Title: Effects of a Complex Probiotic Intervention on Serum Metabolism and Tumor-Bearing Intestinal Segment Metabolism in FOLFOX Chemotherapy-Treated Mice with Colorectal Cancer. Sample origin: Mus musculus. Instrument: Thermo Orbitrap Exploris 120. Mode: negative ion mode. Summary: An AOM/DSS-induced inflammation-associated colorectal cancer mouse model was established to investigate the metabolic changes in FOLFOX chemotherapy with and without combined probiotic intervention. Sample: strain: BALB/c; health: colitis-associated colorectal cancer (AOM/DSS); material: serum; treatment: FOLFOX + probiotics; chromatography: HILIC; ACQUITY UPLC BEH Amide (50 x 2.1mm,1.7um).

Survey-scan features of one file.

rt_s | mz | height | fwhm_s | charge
12 | 489.276 | 3.6e6 | 2 | -
12 | 640.365 | 2.0e6 | 2 | -
13 | 117.020 | 5.0e7 | 2 | 1
13 | 188.985 | 3.9e7 | 3 | 1
13 | 349.000 | 9.9e6 | 3 | 1
13 | 98.949 | 5.7e6 | 3 | -
13 | 245.011 | 3.6e6 | 2 | -
13 | 204.980 | 2.6e6 | 2 | -
13 | 337.204 | 2.3e6 | 3 | -
13 | 549.284 | 2.2e6 | 2 | -
13 | 509.327 | 1.9e6 | 4 | 1
14 | 465.302 | 1.2e9 | 3 | 1
14 | 172.991 | 5.6e8 | 3 | 1
14 | 187.006 | 1.6e8 | 3 | 1
14 | 479.318 | 2.3e7 | 3 | 1
14 | 201.022 | 1.8e7 | 3 | 1
14 | 493.333 | 1.8e7 | 3 | 1
14 | 265.146 | 1.6e7 | 3 | -
14 | 333.006 | 1.4e7 | 4 | 1
14 | 505.333 | 1.2e7 | 3 | -
14 | 477.302 | 1.1e7 | 3 | 1
14 | 463.286 | 7.4e6 | 3 | -
14 | 293.178 | 6.6e6 | 3 | 1
14 | 547.305 | 6.6e6 | 3 | -
14 | 203.001 | 6.4e6 | 4 | -
14 | 491.318 | 5.8e6 | 3 | -
14 | 363.016 | 5.6e6 | 4 | -
14 | 321.042 | 5.2e6 | 3 | -
14 | 309.172 | 4.1e6 | 3 | -
14 | 563.279 | 3.5e6 | 3 | -
14 | 507.349 | 3.3e6 | 3 | -
14 | 245.048 | 2.9e6 | 4 | -
14 | 353.199 | 2.5e6 | 3 | -
14 | 368.971 | 2.4e6 | 2 | -
14 | 420.078 | 2.4e6 | 2 | -
14 | 325.183 | 7.4e7 | 3 | 1
14 | 311.167 | 7.1e7 | 3 | 1
14 | 339.198 | 4.0e7 | 3 | 1
14 | 485.280 | 8.4e6 | 3 | -
14 | 481.296 | 4.4e6 | 3 | 1
15 | 212.001 | 9.1e8 | 3 | 1
15 | 297.151 | 2.1e7 | 3 | 1
15 | 126.904 | 1.3e7 | 3 | -
15 | 208.076 | 9.8e6 | 2 | -
15 | 462.965 | 5.6e6 | 4 | -
15 | 79.957 | 4.3e6 | 5 | -
15 | 79.955 | 2.3e6 | 3 | -
15 | 132.045 | 2.1e6 | 3 | -
16 | 574.448 | 4.4e7 | 2 | 1
16 | 602.444 | 3.1e7 | 2 | 1
16 | 205.159 | 2.4e7 | 2 | -
16 | 1010.752 | 2.2e7 | 3 | 1
16 | 984.737 | 2.0e7 | 2 | 1
16 | 986.752 | 1.9e7 | 2 | 1
16 | 223.027 | 1.8e7 | 3 | -
16 | 425.162 | 1.7e7 | 2 | 1
16 | 616.460 | 1.7e7 | 3 | 1
16 | 1012.767 | 1.7e7 | 2 | 1
16 | 239.058 | 1.3e7 | 3 | -
16 | 445.367 | 1.2e7 | 2 | -
16 | 699.517 | 1.1e7 | 3 | 1
16 | 112.985 | 1.0e7 | 3 | -
16 | 960.738 | 9.0e6 | 3 | 1
16 | 701.532 | 8.8e6 | 2 | -
16 | 165.040 | 8.6e6 | 3 | -
16 | 589.467 | 8.6e6 | 2 | -
16 | 313.077 | 8.2e6 | 3 | 1
16 | 560.433 | 8.1e6 | 2 | -
16 | 217.016 | 7.9e6 | 3 | -
16 | 703.551 | 5.5e6 | 3 | -
16 | 1038.782 | 5.3e6 | 2 | 1
16 | 588.428 | 4.5e6 | 3 | -
16 | 303.051 | 4.1e6 | 3 | -
16 | 1009.741 | 3.5e6 | 3 | -
16 | 233.011 | 3.4e6 | 3 | -
16 | 1037.771 | 3.0e6 | 3 | -
16 | 724.521 | 2.1e6 | 5 | -
16 | 511.343 | 2.0e6 | 2 | -
16 | 653.298 | 8.1e7 | 3 | 1
16 | 417.320 | 5.5e7 | 2 | -
16 | 599.498 | 1.2e7 | 2 | -
16 | 141.016 | 6.0e6 | 3 | -
16 | 72.589 | 3.4e6 | 2 | -
16 | 257.138 | 3.3e6 | 3 | -
16 | 146.965 | 3.0e6 | 5 | -
17 | 473.216 | 2.5e8 | 3 | 1
17 | 239.128 | 7.2e7 | 2 | -
17 | 158.060 | 4.6e7 | 3 | 1
17 | 413.195 | 4.2e7 | 2 | -
18 | 195.138 | 5.3e7 | 2 | -
18 | 213.185 | 2.2e6 | 2 | -
18 | 281.247 | 1.2e9 | 2 | 1
18 | 255.232 | 1.2e9 | 2 | 1
18 | 279.232 | 1.1e9 | 2 | 1
18 | 327.232 | 7.2e8 | 2 | -
18 | 303.232 | 6.4e8 | 2 | 1
18 | 283.263 | 5.2e8 | 2 | 1
18 | 253.216 | 9.0e7 | 2 | -
18 | 129.055 | 6.5e7 | 2 | -
18 | 563.502 | 5.5e7 | 2 | -
18 | 537.487 | 5.1e7 | 2 | -
18 | 561.486 | 4.7e7 | 3 | -
18 | 277.216 | 4.7e7 | 2 | -
18 | 305.247 | 4.6e7 | 2 | -
18 | 293.175 | 4.2e7 | 3 | -
18 | 535.471 | 3.6e7 | 3 | 1
18 | 309.278 | 3.0e7 | 2 | 1
18 | 269.247 | 2.8e7 | 2 | -
18 | 331.263 | 2.6e7 | 2 | 1
18 | 774.540 | 2.5e7 | 3 | -
18 | 559.471 | 2.3e7 | 3 | -
18 | 307.263 | 1.8e7 | 2 | -
18 | 227.200 | 1.6e7 | 2 | -
18 | 631.471 | 1.4e7 | 4 | -
18 | 585.485 | 1.3e7 | 3 | -
18 | 747.512 | 1.2e7 | 4 | -
18 | 776.555 | 1.0e7 | 2 | -
18 | 330.251 | 8.5e6 | 2 | -
18 | 723.514 | 7.5e6 | 5 | -
18 | 241.216 | 6.9e6 | 3 | -
18 | 297.279 | 6.7e6 | 3 | -
18 | 311.294 | 6.4e6 | 3 | -
18 | 295.262 | 5.4e6 | 2 | -
18 | 237.148 | 4.4e6 | 3 | -
18 | 223.132 | 4.3e6 | 4 | -
18 | 157.123 | 4.3e6 | 3 | -
18 | 221.154 | 4.1e6 | 2 | -
18 | 509.456 | 3.6e6 | 3 | -
18 | 533.455 | 3.6e6 | 3 | -
18 | 337.310 | 3.1e6 | 2 | -
18 | 557.455 | 2.7e6 | 3 | -
18 | 726.539 | 2.4e6 | 5 | -
18 | 779.577 | 2.2e6 | 4 | -
19 | 816.572 | 6.3e7 | 2 | 1
19 | 864.572 | 4.5e7 | 2 | 1
19 | 844.602 | 3.2e7 | 2 | 1
19 | 818.587 | 2.8e7 | 2 | 1
19 | 840.572 | 2.6e7 | 2 | -
19 | 868.603 | 2.0e7 | 2 | 1
19 | 892.603 | 1.3e7 | 2 | 1
19 | 842.586 | 1.1e7 | 2 | -
19 | 90.730 | 2.4e6 | 2 | -
19 | 405.226 | 2.1e6 | 5 | -
20 | 819.546 | 2.7e7 | 3 | 1
20 | 847.577 | 2.3e7 | 3 | 1
20 | 821.561 | 2.1e7 | 3 | 1
20 | 867.546 | 1.5e7 | 3 | 1
20 | 764.552 | 1.3e7 | 4 | 1
20 | 871.577 | 1.2e7 | 3 | 1
20 | 843.546 | 9.4e6 | 3 | 1
20 | 895.577 | 6.1e6 | 3 | 1
20 | 845.560 | 4.9e6 | 3 | 1
20 | 761.578 | 4.8e6 | 3 | -
20 | 792.578 | 2.2e6 | 3 | -
21 | 249.006 | 7.2e6 | 5 | -
22 | 254.980 | 5.7e7 | 3 | 1
22 | 175.024 | 2.4e6 | 3 | -
22 | 1060.790 | 2.2e6 | 3 | -
22 | 1039.807 | 2.0e6 | 6 | -
22 | 429.193 | 9.9e6 | 3 | 1
22 | 377.235 | 6.2e6 | 4 | 1
22 | 305.237 | 4.0e6 | 3 | -
22 | 375.219 | 3.9e6 | 5 | 1
22 | 379.250 | 3.6e6 | 5 | -
22 | 1084.789 | 2.5e6 | 3 | -
22 | 1086.802 | 2.4e6 | 3 | -
22 | 283.279 | 2.0e6 | 4 | -
23 | 279.232 | 7.1e8 | 3 | 1
23 | 327.231 | 3.5e8 | 3 | 1
23 | 277.216 | 3.5e7 | 3 | 1
23 | 561.486 | 2.3e7 | 3 | 1
23 | 535.471 | 2.1e7 | 3 | 1
23 | 563.502 | 2.1e7 | 3 | 1
23 | 537.486 | 2.1e7 | 3 | 1
23 | 269.247 | 1.9e7 | 3 | -
23 | 344.152 | 1.4e7 | 3 | 1
23 | 559.470 | 1.3e7 | 3 | 1
23 | 539.502 | 1.1e7 | 3 | 1
23 | 565.517 | 1.0e7 | 3 | 1
23 | 631.470 | 8.3e6 | 2 | 1
23 | 301.215 | 8.3e6 | 4 | 1
23 | 607.470 | 6.6e6 | 4 | 1
23 | 267.231 | 6.0e6 | 3 | 1
23 | 583.469 | 5.7e6 | 3 | 1
23 | 283.242 | 5.0e6 | 3 | -
23 | 585.485 | 4.8e6 | 3 | 1
23 | 609.485 | 4.2e6 | 2 | 1
23 | 567.533 | 3.1e6 | 3 | -
23 | 325.216 | 2.9e6 | 3 | -
23 | 611.501 | 2.3e6 | 2 | -
23 | 581.453 | 2.3e6 | 3 | -
23 | 629.450 | 1.9e6 | 3 | -
24 | 255.232 | 1.4e9 | 3 | 1
24 | 253.216 | 1.0e8 | 3 | 1
24 | 227.200 | 4.5e7 | 2 | 1
24 | 427.177 | 4.0e7 | 3 | 1
24 | 511.471 | 3.5e7 | 2 | 1
24 | 263.022 | 1.6e7 | 3 | 1
24 | 225.185 | 1.2e7 | 2 | -
24 | 351.219 | 1.2e7 | 3 | 1
24 | 241.216 | 1.1e7 | 3 | -
24 | 251.200 | 9.1e6 | 3 | -
24 | 249.185 | 8.8e6 | 2 | -
24 | 509.455 | 4.7e6 | 2 | -
24 | 533.454 | 4.3e6 | 3 | 1
24 | 173.071 | 3.3e6 | 3 | -
24 | 213.185 | 2.9e6 | 3 | -
24 | 317.211 | 4.2e7 | 3 | -
24 | 199.169 | 2.3e7 | 3 | -
24 | 223.169 | 1.3e7 | 3 | -
24 | 197.154 | 8.0e6 | 3 | -
24 | 403.268 | 5.4e6 | 3 | -
24 | 762.503 | 4.8e6 | 3 | -
24 | 185.154 | 3.5e6 | 3 | -
24 | 87.008 | 3.2e6 | 5 | -
24 | 337.235 | 2.6e6 | 7 | -
25 | 319.226 | 3.8e8 | 3 | 1
25 | 883.530 | 4.1e7 | 3 | 1
25 | 343.226 | 4.0e7 | 2 | -
25 | 271.226 | 1.3e7 | 2 | 1
25 | 297.242 | 1.2e7 | 3 | -
25 | 183.138 | 6.9e6 | 2 | -
25 | 773.530 | 6.0e6 | 3 | -
25 | 205.034 | 5.8e6 | 3 | -
25 | 321.242 | 4.8e6 | 3 | -
25 | 195.138 | 3.9e6 | 3 | -
25 | 855.498 | 3.7e6 | 3 | -
25 | 775.544 | 2.8e6 | 3 | -
26 | 157.123 | 9.2e7 | 3 | 1
26 | 293.174 | 6.8e7 | 2 | 1
26 | 295.226 | 1.4e7 | 3 | 1
26 | 221.153 | 8.7e6 | 3 | -
26 | 169.122 | 5.6e6 | 3 | -
26 | 747.514 | 4.2e6 | 2 | 1
26 | 269.211 | 3.7e6 | 3 | -
26 | 267.195 | 2.6e6 | 3 | -
26 | 359.221 | 2.2e6 | 2 | -
26 | 129.055 | 4.1e8 | 2 | 1
26 | 241.180 | 2.1e7 | 3 | 1
26 | 239.164 | 1.3e7 | 2 | -
26 | 158.201 | 9.6e6 | 2 | -
26 | 841.540 | 8.2e6 | 2 | 1
26 | 335.221 | 6.3e6 | 3 | 1
26 | 839.527 | 5.8e6 | 2 | -
26 | 557.455 | 4.7e6 | 3 | 1
26 | 185.117 | 2.5e6 | 4 | -
27 | 431.209 | 3.1e7 | 3 | 1
27 | 447.132 | 2.3e7 | 3 | 1
27 | 143.107 | 6.4e6 | 3 | -
27 | 793.541 | 4.8e6 | 3 | 1
27 | 791.528 | 3.5e6 | 3 | 1
27 | 795.558 | 3.3e6 | 3 | 1
27 | 971.656 | 3.2e6 | 2 | 1
27 | 427.195 | 3.0e6 | 3 | -
27 | 94.980 | 2.7e6 | 9 | -
27 | 819.552 | 2.3e6 | 6 | 1
27 | 229.057 | 1.9e6 | 2 | -
28 | 297.133 | 4.6e7 | 3 | 1
28 | 761.578 | 7.1e6 | 8 | 1
28 | 767.529 | 3.4e6 | 3 | 1
28 | 769.543 | 3.3e6 | 3 | 1
28 | 781.482 | 2.8e6 | 3 | 1
28 | 251.128 | 2.1e6 | 3 | -
28 | 357.154 | 1.1e7 | 3 | 1
28 | 377.059 | 7.3e6 | 3 | 1
28 | 213.148 | 3.2e6 | 3 | -
29 | 80.916 | 1.1e8 | 3 | -
29 | 78.918 | 9.7e7 | 3 | -
29 | 115.039 | 9.4e7 | 5 | 1
29 | 202.050 | 2.5e7 | 3 | 1
29 | 129.091 | 2.3e6 | 3 | -
30 | 815.527 | 2.0e7 | 3 | 1
30 | 423.237 | 4.6e6 | 3 | 1
30 | 207.102 | 2.3e6 | 4 | -
31 | 359.185 | 5.1e6 | 3 | 1
32 | 904.641 | 3.5e6 | 3 | 1
32 | 141.016 | 3.1e6 | 9 | -
32 | 876.608 | 7.7e6 | 3 | 1
32 | 906.658 | 3.6e6 | 3 | 1
32 | 115.076 | 2.3e6 | 2 | -
32 | 880.641 | 2.2e6 | 3 | 1
33 | 149.060 | 8.3e6 | 3 | 1
33 | 824.576 | 6.3e6 | 3 | 1
33 | 848.576 | 5.2e6 | 3 | 1
33 | 852.608 | 4.0e6 | 3 | 1
33 | 895.578 | 4.0e6 | 3 | 1
33 | 850.593 | 2.4e6 | 4 | 1
33 | 196.010 | 2.0e6 | 3 | -
34 | 892.603 | 1.2e8 | 3 | 1
34 | 868.603 | 1.1e8 | 3 | 1
34 | 802.571 | 2.7e7 | 3 | 1
34 | 183.065 | 2.4e7 | 7 | 1
34 | 890.587 | 1.8e7 | 3 | 1
34 | 96.512 | 4.8e6 | 3 | -
34 | 878.584 | 4.7e6 | 3 | 1
34 | 871.578 | 3.3e6 | 3 | 1
34 | 828.588 | 3.1e6 | 4 | 1
34 | 800.554 | 3.1e6 | 3 | 1
34 | 99.290 | 2.7e6 | 3 | -
34 | 154.947 | 2.5e6 | 26 | -
34 | 96.623 | 2.3e6 | 3 | -
34 | 864.572 | 1.9e8 | 3 | 1
34 | 774.540 | 1.3e8 | 3 | 1
34 | 778.571 | 3.3e7 | 4 | 1
34 | 111.019 | 2.1e7 | 3 | 1
34 | 772.525 | 1.8e7 | 3 | 1
34 | 804.585 | 1.6e7 | 4 | 1
34 | 96.064 | 8.4e6 | 3 | -
34 | 86.060 | 5.8e6 | 3 | -
34 | 867.546 | 4.8e6 | 3 | 1
34 | 89.024 | 4.6e6 | 6 | -
34 | 96.175 | 4.1e6 | 3 | -
34 | 854.584 | 3.3e6 | 3 | 1
34 | 928.587 | 2.7e6 | 3 | 1
34 | 86.172 | 2.5e6 | 3 | -
35 | 746.509 | 1.2e8 | 3 | 1
35 | 840.572 | 1.1e8 | 3 | 1
35 | 750.540 | 1.1e8 | 4 | 1
35 | 82.946 | 5.2e6 | 3 | -
35 | 93.397 | 4.7e6 | 3 | -
35 | 83.394 | 4.6e6 | 4 | -
35 | 760.525 | 4.1e6 | 4 | 1
35 | 770.508 | 2.6e6 | 3 | 1
35 | 83.057 | 2.2e6 | 3 | -
35 | 93.509 | 2.2e6 | 3 | -
35 | 843.547 | 2.1e6 | 3 | -
35 | 83.505 | 2.1e6 | 4 | -
36 | 844.603 | 1.1e8 | 5 | 1
36 | 722.509 | 8.1e7 | 3 | 1
36 | 748.523 | 4.3e7 | 4 | 1
36 | 780.586 | 1.6e7 | 7 | 1
36 | 93.845 | 4.6e6 | 4 | -
36 | 90.730 | 4.3e6 | 4 | -
36 | 736.525 | 4.0e6 | 3 | 1
36 | 80.279 | 3.7e6 | 3 | -
36 | 93.957 | 2.2e6 | 4 | -
36 | 790.533 | 9.2e6 | 5 | 1
36 | 788.518 | 4.5e6 | 5 | 1
36 | 830.587 | 4.4e6 | 5 | 1
37 | 816.573 | 2.6e8 | 5 | 1
37 | 818.587 | 1.2e8 | 5 | 1
37 | 90.842 | 5.6e6 | 5 | -
37 | 87.008 | 4.7e6 | 6 | -
37 | 90.954 | 3.9e6 | 5 | -
37 | 821.559 | 3.7e6 | 6 | 1
37 | 814.556 | 2.9e6 | 5 | 1
37 | 832.602 | 2.1e6 | 4 | 1
38 | 89.024 | 7.4e6 | 3 | -
38 | 819.549 | 6.5e6 | 5 | 1
38 | 762.504 | 3.0e7 | 5 | 1
38 | 726.540 | 2.8e7 | 5 | 1
38 | 698.509 | 2.1e7 | 4 | 1
38 | 766.535 | 2.0e7 | 5 | 1
38 | 738.504 | 1.7e7 | 4 | 1
38 | 101.024 | 4.0e6 | 9 | -
38 | 501.298 | 3.0e6 | 5 | 1
39 | 728.556 | 2.9e7 | 3 | 1
39 | 742.535 | 2.6e7 | 3 | 1
39 | 700.525 | 2.3e7 | 3 | 1
39 | 714.504 | 2.0e7 | 3 | 1
39 | 792.573 | 1.8e7 | 5 | 1
39 | 307.093 | 1.6e7 | 3 | 1
39 | 255.232 | 1.6e7 | 5 | 1
39 | 740.519 | 1.2e7 | 3 | 1
39 | 716.519 | 1.1e7 | 3 | 1
39 | 329.174 | 1.0e7 | 3 | 1
39 | 281.247 | 8.7e6 | 4 | 1
39 | 756.587 | 7.4e6 | 3 | 1
39 | 754.569 | 7.4e6 | 6 | 1
39 | 279.231 | 6.7e6 | 5 | 1
39 | 171.102 | 5.1e6 | 3 | -
39 | 331.190 | 4.6e6 | 3 | 1
39 | 165.055 | 3.2e6 | 5 | 1
39 | 899.564 | 3.2e6 | 5 | 1
39 | 860.561 | 3.0e6 | 3 | 1
39 | 782.597 | 2.9e6 | 7 | 1
39 | 509.237 | 2.5e6 | 3 | 1
39 | 507.221 | 2.2e6 | 5 | 1
39 | 808.617 | 2.1e6 | 7 | 1
39 | 239.127 | 2.0e6 | 3 | -
39 | 117.070 | 2.0e6 | 3 | -
39 | 151.039 | 2.0e6 | 4 | -
40 | 283.263 | 7.0e6 | 5 | 1
40 | 883.530 | 4.6e6 | 7 | 1
40 | 463.341 | 2.3e6 | 3 | 1
40 | 113.024 | 2.3e7 | 5 | 1
40 | 87.008 | 1.2e7 | 5 | -
40 | 121.029 | 9.1e6 | 4 | 1
40 | 71.013 | 4.5e6 | 7 | -
40 | 159.102 | 4.0e6 | 5 | 1
40 | 94.980 | 2.6e6 | 8 | -
40 | 117.019 | 2.3e6 | 7 | -
40 | 333.205 | 1.9e6 | 5 | 1
41 | 227.066 | 2.7e7 | 4 | 1
41 | 131.034 | 1.1e7 | 7 | 1
41 | 287.087 | 9.9e6 | 4 | 1
41 | 111.019 | 8.9e6 | 3 | 1
41 | 177.039 | 7.4e6 | 7 | 1
41 | 149.045 | 6.5e6 | 7 | 1
41 | 85.029 | 5.9e6 | 7 | 1
